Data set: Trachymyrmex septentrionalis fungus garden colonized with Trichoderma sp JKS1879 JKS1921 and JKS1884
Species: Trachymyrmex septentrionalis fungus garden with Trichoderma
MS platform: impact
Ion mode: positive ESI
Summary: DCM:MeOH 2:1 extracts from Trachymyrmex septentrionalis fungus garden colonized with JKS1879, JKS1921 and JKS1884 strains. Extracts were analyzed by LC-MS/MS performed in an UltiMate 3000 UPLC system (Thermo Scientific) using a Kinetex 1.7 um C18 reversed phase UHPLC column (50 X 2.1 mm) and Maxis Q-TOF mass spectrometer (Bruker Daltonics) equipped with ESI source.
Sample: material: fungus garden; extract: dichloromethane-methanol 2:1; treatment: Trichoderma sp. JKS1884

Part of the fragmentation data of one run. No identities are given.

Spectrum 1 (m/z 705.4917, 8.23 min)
Mid-size peaks	223.1324, 322.1374, 335.1476, 335.2198, 391.2473, 407.2350, 445.2561, 464.2718, 557.3495, 559.3587, 576.3578, 705.4933
Big peaks	184.0753, 207.0991, 263.1238, 423.2354, 435.2339, 463.2613, 487.2677, 575.3538, 577.3723, 617.4013

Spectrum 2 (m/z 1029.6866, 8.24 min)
Mid-size peaks	335.2150, 537.3227, 631.3824, 643.3953, 701.4668, 781.4924, 811.4901, 867.5695, 869.5768, 886.5818, 893.5422, 938.5704, 940.5989, 942.5996, 981.6266, 982.6390, 1025.6470, 1026.6683
Big peaks	939.5940, 941.5893, 1027.6716, 1029.6881

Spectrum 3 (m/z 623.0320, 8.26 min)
Small peaks	287.9474, 289.9442, 290.9267, 333.9506, 351.9578, 353.9566, 395.9670, 457.9806, 478.9854, 559.0174, 620.7009
Mid-size peaks	331.9542, 393.9711, 413.9756, 415.9709, 455.9861, 475.9930, 541.0087
Big peaks	477.9890, 540.0054, 558.0161, 623.0319

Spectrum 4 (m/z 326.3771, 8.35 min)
Small peaks	225.1153, 267.2666, 285.2984, 324.3273, 324.3608
Big peaks	284.2944, 326.3768

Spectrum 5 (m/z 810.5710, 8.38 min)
Small peaks	349.2907, 448.3363
Mid-size peaks	184.0750, 185.0423, 312.1148, 313.1242, 330.1507, 419.3336, 433.3469, 610.3939, 640.4016, 792.5622, 793.5580
Big peaks	201.0384, 202.0460, 203.0533, 348.2863, 418.3280, 432.3447, 582.3605, 611.3957, 810.5721

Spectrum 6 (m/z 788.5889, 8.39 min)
Small peaks	119.0898, 126.0953, 131.0899, 145.1038, 156.1043, 185.0759, 245.2255, 275.2381, 282.2784, 291.2455, 301.2927, 574.5130, 608.5245
Mid-size peaks	138.0950, 257.2263, 273.2213, 274.2502, 290.2486, 292.2616, 300.2900, 308.2592
Big peaks	184.0750

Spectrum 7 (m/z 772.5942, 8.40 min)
Small peaks	119.0899, 131.0887, 145.1028, 155.1425, 185.0806, 245.2284, 247.2407, 276.2394, 280.2608, 282.2790, 310.2755, 382.4381, 556.5102, 574.5128, 575.5289, 592.5302
Mid-size peaks	257.2261, 274.2521, 275.2363, 292.2651
Big peaks	184.0750, 300.2890

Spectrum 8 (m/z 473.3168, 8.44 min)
Small peaks	250.0735, 417.2526, 418.2534
Mid-size peaks	306.1331, 362.1949
Big peaks	249.0682, 305.1295, 361.1911

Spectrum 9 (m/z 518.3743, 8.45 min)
Small peaks	249.0674, 306.1335, 418.2578, 474.3194
Mid-size peaks	362.1948, 473.3143
Big peaks	305.1296, 361.1916, 417.2554

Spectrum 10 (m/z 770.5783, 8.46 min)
Mid-size peaks	126.0952, 245.2274, 255.2100, 272.2398, 276.2695, 282.2788, 390.3349, 402.3362, 421.3488, 439.3599
Big peaks	138.0945, 156.1056, 184.0752, 273.2227, 290.2485, 291.2387, 300.2895, 308.2578, 420.3458, 438.3584, 572.5031, 590.5136

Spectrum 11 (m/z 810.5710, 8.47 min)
Small peaks	348.2864, 384.1641, 640.4027, 668.4250, 778.5430, 792.5552
Mid-size peaks	810.5779
Big peaks	666.4169, 667.4221

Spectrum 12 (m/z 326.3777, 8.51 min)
Small peaks	97.1062, 102.0976, 186.1865, 266.2824
Mid-size peaks	285.2965, 324.3229
Big peaks	284.2946, 326.3759

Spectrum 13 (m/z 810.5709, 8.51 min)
Small peaks	348.2867, 384.1605, 640.3979, 668.4263, 778.5432, 792.5618
Mid-size peaks	810.5692
Big peaks	666.4186, 667.4234

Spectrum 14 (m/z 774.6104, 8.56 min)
Small peaks	133.1059
Mid-size peaks	135.1207, 205.1962, 247.2411, 260.2471, 278.2574, 295.2775, 301.2955, 312.2922, 410.3641, 558.5214, 577.5376, 595.5470
Big peaks	184.0757, 259.2419, 276.2686, 277.2567, 282.2790, 294.2791, 300.2893, 576.5364, 594.5449

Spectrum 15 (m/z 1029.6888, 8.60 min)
Mid-size peaks	317.2094, 333.1994, 335.2207, 433.2526, 571.3592, 597.3923, 601.3697, 627.3933, 629.3676, 740.4943, 755.4739, 757.4839, 795.4982, 811.5728, 835.5064, 854.5079, 923.5925, 943.6051
Big peaks	853.5115, 941.6052, 942.6088, 1029.6887

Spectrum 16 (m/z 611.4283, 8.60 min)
Small peaks	125.0732, 125.0908, 173.0951, 175.1266, 207.1051, 246.1859, 255.2183, 293.2087, 296.3374, 317.2054, 332.1912, 333.1968, 352.3939, 356.3936, 375.1753, 607.6522, 609.3336
Mid-size peaks	609.6718
Big peaks	124.0921, 331.1869, 608.6682, 611.4276

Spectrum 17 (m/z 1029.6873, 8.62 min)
Mid-size peaks	317.2115, 333.2085, 335.2195, 557.3478, 629.3668, 683.4544, 699.4503, 739.4827, 755.4647, 757.4875, 769.4750, 781.4852, 782.4907, 795.5087, 811.5712, 854.5138, 923.5901, 943.6130
Big peaks	853.5083, 941.5972, 942.6080, 1029.6917

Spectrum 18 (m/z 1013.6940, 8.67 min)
Small peaks	431.2311, 867.5949, 908.5923, 996.6821
Mid-size peaks	333.1993, 335.2216, 445.2604, 575.3582, 739.4703, 741.4786, 755.4727, 795.5051, 797.4970, 813.5215, 837.5192, 885.5668, 907.5865, 923.5967, 1011.6718
Big peaks	925.6021, 926.6118, 1013.6954

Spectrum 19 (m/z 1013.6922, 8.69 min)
Mid-size peaks	559.3385, 685.3954, 685.4640, 701.4579, 741.4872, 755.4642, 757.4804, 795.5172, 797.4822, 813.5161, 853.5878, 867.5875, 885.5708, 907.5876, 908.5917, 923.5815, 927.6004, 1011.6526
Big peaks	837.5195, 925.6066, 926.6110, 1013.7005

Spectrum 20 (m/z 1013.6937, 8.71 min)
Mid-size peaks	335.2170, 629.3663, 669.3948, 683.4446, 685.4626, 701.4545, 739.4822, 741.4863, 742.4957, 757.4829, 765.4886, 781.4882, 835.5724, 837.5107, 853.5730, 854.5819, 867.5941, 907.5865, 927.6051
Big peaks	925.6001, 926.6039, 1013.6907

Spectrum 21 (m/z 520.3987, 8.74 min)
Small peaks	177.1707, 214.1265, 302.1922, 324.3379, 422.3534
Mid-size peaks	98.1075, 110.0760, 135.0856, 163.1118, 179.1082, 192.1072, 232.1420, 251.1470, 270.3149, 278.1354, 284.3368, 296.1277, 296.1540, 338.3762, 473.3167, 517.3740
Big peaks	250.1437

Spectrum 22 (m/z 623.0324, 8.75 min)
Small peaks	269.9369, 287.9469, 289.9430, 290.9271, 291.9409, 351.9578, 353.9553, 457.9836, 478.9891, 559.0181, 620.7067
Mid-size peaks	331.9520, 393.9700, 413.9780, 415.9722, 455.9866, 475.9938, 541.0083
Big peaks	477.9896, 540.0059, 558.0169, 623.0324

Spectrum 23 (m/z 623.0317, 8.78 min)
Small peaks	269.9370, 289.9427, 351.9581, 353.9574, 373.9647, 391.9710, 457.9836, 478.9894, 620.7037
Mid-size peaks	331.9544, 393.9695, 413.9766, 415.9715, 455.9865, 475.9932, 541.0080, 558.0154
Big peaks	477.9893, 540.0056, 623.0311

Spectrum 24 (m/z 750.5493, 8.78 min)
Small peaks	184.0736, 320.2523, 496.3210, 570.4852
Big peaks	750.5505

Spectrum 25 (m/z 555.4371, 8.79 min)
Small peaks	129.0768, 152.1090, 157.0724, 174.0795, 242.1568, 259.1642, 296.3291, 382.3651, 397.3512, 553.6116
Mid-size peaks	181.1364, 227.1397, 288.1624, 396.3453, 552.6067, 555.4343
Big peaks	116.0751, 128.0742, 130.0897, 156.0688, 241.1561, 287.1600

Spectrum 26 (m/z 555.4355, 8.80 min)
Small peaks	100.0813, 152.1109, 157.0725, 174.0770, 181.1342, 213.1246, 242.1586, 259.1666, 296.3283, 397.3511, 555.4323
Mid-size peaks	116.0756, 227.1398, 241.1547, 288.1630, 396.3454, 552.6072, 553.6068
Big peaks	128.0748, 130.0897, 156.0675, 287.1595

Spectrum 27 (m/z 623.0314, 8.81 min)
Small peaks	269.9375, 287.9504, 289.9420, 291.9379, 329.9591, 333.9502, 351.9585, 353.9535, 457.9841, 478.9853, 620.6999
Mid-size peaks	331.9534, 393.9693, 413.9763, 415.9742, 455.9875, 475.9915, 541.0095
Big peaks	477.9886, 540.0052, 558.0156, 623.0314

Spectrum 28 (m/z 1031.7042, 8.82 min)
Mid-size peaks	181.0497, 319.1483, 333.1999, 405.2232, 557.3419, 573.3503, 587.3568, 589.3459, 603.3426, 629.3701, 742.4745, 755.4694, 756.4745, 784.5034, 813.4667, 871.5910, 901.5629, 945.6339
Big peaks	741.4598, 943.6175, 944.6224, 1031.7076

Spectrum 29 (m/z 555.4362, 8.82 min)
Small peaks	129.0758, 132.1010, 152.1149, 227.1381, 259.1703, 352.3257, 356.3849, 382.3673, 401.2104
Mid-size peaks	116.0744, 156.0679, 241.1575, 288.1627, 297.3349, 396.3405, 534.5931
Big peaks	128.0731, 130.0887, 287.1609, 296.3295, 552.6041, 553.6100

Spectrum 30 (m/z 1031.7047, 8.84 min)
Mid-size peaks	207.0998, 445.2538, 557.3408, 587.3548, 589.3398, 590.3373, 603.3558, 627.3848, 643.3873, 683.4481, 715.4507, 755.4734, 757.4866, 781.4960, 871.5850, 872.5965, 943.6118, 944.6090, 1029.6888
Big peaks	629.3737, 903.5739, 1031.7028

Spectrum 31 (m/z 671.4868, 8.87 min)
Mid-size peaks	209.1140, 223.1311, 247.1287, 277.2206, 303.1533, 307.1589, 321.1616, 335.2159, 391.2457, 432.2777, 487.3438, 531.3685, 543.3887, 653.4760, 654.4740
Big peaks	337.2748, 418.2668, 431.2772, 542.3949, 583.3972, 584.4004, 671.4843

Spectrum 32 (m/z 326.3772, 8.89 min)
Small peaks	98.0888, 120.0912, 159.1241, 164.0897, 169.0536, 178.1281, 186.2234, 191.1078, 209.1328, 235.0829, 249.1030, 255.1623, 281.1099, 282.2532, 284.3269, 324.3763
Mid-size peaks	280.3064, 282.3175, 283.3213
Big peaks	324.3254, 326.3757

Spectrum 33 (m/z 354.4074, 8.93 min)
Small peaks	97.1025, 100.0843, 107.0885, 116.1114, 121.1044, 143.0720, 172.1407, 215.1798, 238.1067, 239.0682, 254.2927, 268.2939, 293.1299, 295.1513, 298.3419, 310.3440, 311.3438, 312.3211, 351.3656, 352.2987
Mid-size peaks	352.3556
Big peaks	354.4078

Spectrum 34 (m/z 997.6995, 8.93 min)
Mid-size peaks	335.2259, 445.2563, 557.3409, 598.3834, 613.3671, 727.4841, 739.4902, 758.4823, 781.4918, 797.5109, 798.5229, 821.5191, 852.5515, 871.6060, 979.6906, 995.6769
Big peaks	757.4907, 869.5739, 891.5932, 909.6064, 910.6018, 997.7060

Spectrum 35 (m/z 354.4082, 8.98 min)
Small peaks	100.0789, 142.1221, 230.1339, 254.2719, 282.3110, 294.3114, 313.3285, 337.3645
Mid-size peaks	312.3267, 352.3560
Big peaks	354.4081

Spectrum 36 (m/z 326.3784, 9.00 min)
Small peaks	227.0869, 267.1687, 282.3240, 284.2949
Big peaks	326.3762

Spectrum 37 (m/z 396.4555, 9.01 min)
Small peaks	134.0833, 134.0958, 135.1019, 146.1021, 148.1105, 171.1174, 200.2430, 228.2712, 269.1851, 282.3152, 284.3322, 285.3333, 328.3198, 338.3696, 354.3733, 355.3722, 380.4227, 381.3655, 381.4260, 394.4013
Mid-size peaks	394.3453
Big peaks	396.4544

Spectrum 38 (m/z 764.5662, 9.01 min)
Small peaks	112.0230, 131.0819, 141.1361, 154.1239, 170.0511, 185.0800, 203.1827, 211.1508, 221.1215, 317.2036, 335.2240, 340.3914, 351.2924, 352.2123, 451.2750, 451.3138, 496.3216, 523.2469, 575.5112, 598.4623, 599.4582
Big peaks	764.5651

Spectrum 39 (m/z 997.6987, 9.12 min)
Mid-size peaks	628.3955, 667.4151, 709.4271, 740.4753, 757.4974, 769.4859, 779.5121, 803.5077, 892.6066, 911.6188
Big peaks	335.2182, 597.3841, 669.3958, 725.4955, 739.4705, 797.5208, 821.5134, 822.5233, 891.5980, 909.6119, 910.6094, 997.6972

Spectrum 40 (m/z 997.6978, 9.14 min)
Mid-size peaks	247.1311, 281.1371, 433.2556, 445.2532, 557.3481, 727.4755
Big peaks	317.2081, 335.2196, 573.3723, 597.3748, 627.3976, 645.3944, 669.3988, 725.4865, 739.4749, 757.4902, 779.5065, 821.5212, 891.5903, 909.6095, 910.6152, 997.6985

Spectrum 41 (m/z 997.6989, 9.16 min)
Mid-size peaks	317.2087, 445.2508, 613.3768, 685.4628, 739.4816, 869.5840
Big peaks	335.2179, 557.3425, 629.3685, 669.3985, 670.4001, 693.3990, 757.4852, 763.4752, 764.4824, 781.4859, 782.4927, 821.5169, 851.5671, 909.6129, 910.6109, 997.6985

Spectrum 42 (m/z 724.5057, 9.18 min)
Mid-size peaks	207.1938, 439.1984, 493.2481, 495.2623, 496.2652, 544.5106, 550.3136, 607.3875, 623.3881, 663.4368, 680.4565
Big peaks	206.1911, 234.2205, 511.2618, 549.3094, 551.3260, 567.3256, 605.3747, 606.3775, 661.4371, 662.4415, 679.4448

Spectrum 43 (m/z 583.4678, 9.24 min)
Small peaks	174.0737, 259.1634, 269.1480, 282.2821, 289.1665, 297.3315, 424.3903, 581.5917
Mid-size peaks	116.0740, 227.1366, 241.1556, 268.3018, 288.1578, 296.3266, 558.0168, 583.4664
Big peaks	128.0737, 130.0890, 156.0684, 287.1611, 580.6389, 581.6401

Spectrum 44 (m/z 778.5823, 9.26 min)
Small peaks	184.0750, 185.0468, 210.1529, 348.2895, 496.3215, 706.6289, 775.5984
Big peaks	778.5813

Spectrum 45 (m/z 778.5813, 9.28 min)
Small peaks	135.1225, 159.1196, 163.1172, 184.0747, 189.1141, 215.1435, 249.2290, 300.0808, 320.2000, 336.2520, 340.3891, 355.0694, 362.2662, 367.1978, 380.3270, 496.3281, 497.3806, 602.5092, 639.5499, 706.6326, 707.6205
Big peaks	778.5811

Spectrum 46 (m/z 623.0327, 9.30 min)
Small peaks	287.9481, 289.9441, 291.9367, 311.9475, 333.9502, 351.9612, 353.9565, 373.9629, 395.9658, 457.9806, 541.0056
Mid-size peaks	331.9532, 393.9710, 413.9755, 415.9724, 455.9869, 475.9924, 558.0168, 620.7068
Big peaks	477.9891, 540.0040, 623.0317

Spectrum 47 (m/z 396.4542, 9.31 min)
Small peaks	380.3884
Big peaks	354.3720, 355.3759, 396.4563

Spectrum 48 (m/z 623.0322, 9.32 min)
Small peaks	269.9374, 289.9439, 290.9260, 291.9398, 351.9605, 353.9555, 373.9632, 457.9828, 478.9894, 559.0189, 620.7066
Mid-size peaks	331.9533, 393.9691, 413.9766, 415.9718, 455.9867, 475.9929, 541.0103, 558.0189
Big peaks	477.9879, 540.0061, 623.0332

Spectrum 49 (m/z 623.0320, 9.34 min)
Small peaks	125.9943, 289.9419, 291.9375, 329.9581, 349.9630, 351.9577, 353.9540, 395.9645, 457.9839, 478.9919, 620.7079
Mid-size peaks	331.9513, 393.9704, 413.9767, 415.9711, 455.9851, 475.9918, 541.0097
Big peaks	477.9905, 540.0066, 558.0158, 623.0312

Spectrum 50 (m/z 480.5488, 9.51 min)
Small peaks	95.0919, 109.1055, 110.0645, 139.0257, 172.1793, 189.0926, 228.1191, 256.2944, 277.1486, 284.3359, 307.1476, 310.3460, 312.3653, 329.3627, 338.3725, 354.3771, 356.3916, 396.3862, 478.4799
Mid-size peaks	328.3544, 478.5252
Big peaks	480.5477

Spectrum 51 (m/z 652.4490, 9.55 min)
Small peaks	383.1393, 497.2714, 553.3331, 608.3977, 649.7296, 650.4858
Mid-size peaks	440.2034, 496.2660, 552.3285, 607.3909
Big peaks	439.2016, 495.2639, 551.3264

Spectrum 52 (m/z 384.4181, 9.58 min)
Small peaks	111.0825, 114.1226, 130.1236, 187.1251, 212.2367, 227.0550, 228.1440, 240.2697, 268.2701, 283.3205, 284.3254, 285.3503, 314.3407, 340.3482, 341.1837, 341.3997
Mid-size peaks	339.3773, 340.3948, 384.4217
Big peaks	282.3159, 338.3808, 382.4031

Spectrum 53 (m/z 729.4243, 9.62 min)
Small peaks	100.0454, 124.0938, 234.1556, 264.2678, 282.2793, 310.3281, 441.2147, 499.2881, 515.2899, 674.6360, 685.4328, 692.6624, 711.6740, 729.4221
Mid-size peaks	233.1514, 498.2868, 710.6639
Big peaks	497.2788

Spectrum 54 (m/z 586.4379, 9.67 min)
Small peaks	306.1222, 342.2216, 476.3185, 532.3826, 586.4338
Mid-size peaks	362.1862, 419.2532, 531.3792
Big peaks	418.2495, 474.3129, 475.3172, 530.3736

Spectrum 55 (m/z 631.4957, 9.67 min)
Small peaks	362.1887, 419.2515, 476.3176, 532.3813
Mid-size peaks	418.2493, 475.3148, 531.3776, 587.4412
Big peaks	474.3113, 530.3751, 586.4365

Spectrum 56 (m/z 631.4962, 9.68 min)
Small peaks	419.2521, 476.3195, 588.4413
Mid-size peaks	418.2485, 475.3155, 531.3781, 586.4388, 587.4410
Big peaks	474.3119, 530.3740

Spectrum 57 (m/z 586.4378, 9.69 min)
Small peaks	306.1242, 324.2092, 363.1902, 476.3157, 531.3781, 586.4396
Mid-size peaks	362.1859, 419.2528, 530.3729
Big peaks	418.2490, 474.3116, 475.3152

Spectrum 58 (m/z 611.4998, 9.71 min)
Small peaks	131.0973, 157.0738, 174.0805, 181.1351, 198.1487, 213.1622, 259.1622, 452.4092, 453.4132, 608.4212, 608.6654, 609.4220, 609.6816
Mid-size peaks	116.0750, 227.1409, 241.1559, 288.1624, 611.4973
Big peaks	128.0753, 130.0903, 156.0678, 287.1598

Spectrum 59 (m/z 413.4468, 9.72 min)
Small peaks	100.1178, 352.3993, 353.3936, 370.3924, 396.4466, 413.4473
Mid-size peaks	369.3910
Big peaks	368.3878, 394.4394, 395.4413

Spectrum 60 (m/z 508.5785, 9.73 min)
Small peaks	175.1136, 195.0711, 200.1929, 254.2516, 256.2681, 256.3006, 257.3051, 267.2714, 282.2762, 282.3107, 284.2921, 284.3275, 300.3275, 316.3024, 338.3731, 340.3970, 356.3896, 357.3906, 506.5641
Big peaks	508.5785

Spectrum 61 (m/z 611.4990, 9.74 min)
Small peaks	131.0911, 157.0721, 227.1369, 296.3350, 354.3686, 356.3987, 590.6572, 611.4980
Mid-size peaks	116.0769, 128.0734, 156.0683, 288.1616, 328.3586, 452.4034, 608.4240, 609.3363, 609.4288
Big peaks	130.0907, 241.1528, 287.1619, 608.6668, 609.6705

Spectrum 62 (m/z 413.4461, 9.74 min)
Small peaks	100.1198, 352.3907, 369.4050, 411.4386, 411.4813, 413.4519
Mid-size peaks	353.3981, 368.3913, 395.4426
Big peaks	394.4406

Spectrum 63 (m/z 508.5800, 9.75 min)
Small peaks	191.1157, 254.2499, 256.2636, 256.2997, 267.2672, 282.2786, 284.3050, 284.3318, 285.2943, 285.3276, 285.3438, 316.2998, 338.3801, 341.2696, 357.3899, 506.5597
Mid-size peaks	356.3892
Big peaks	508.5798
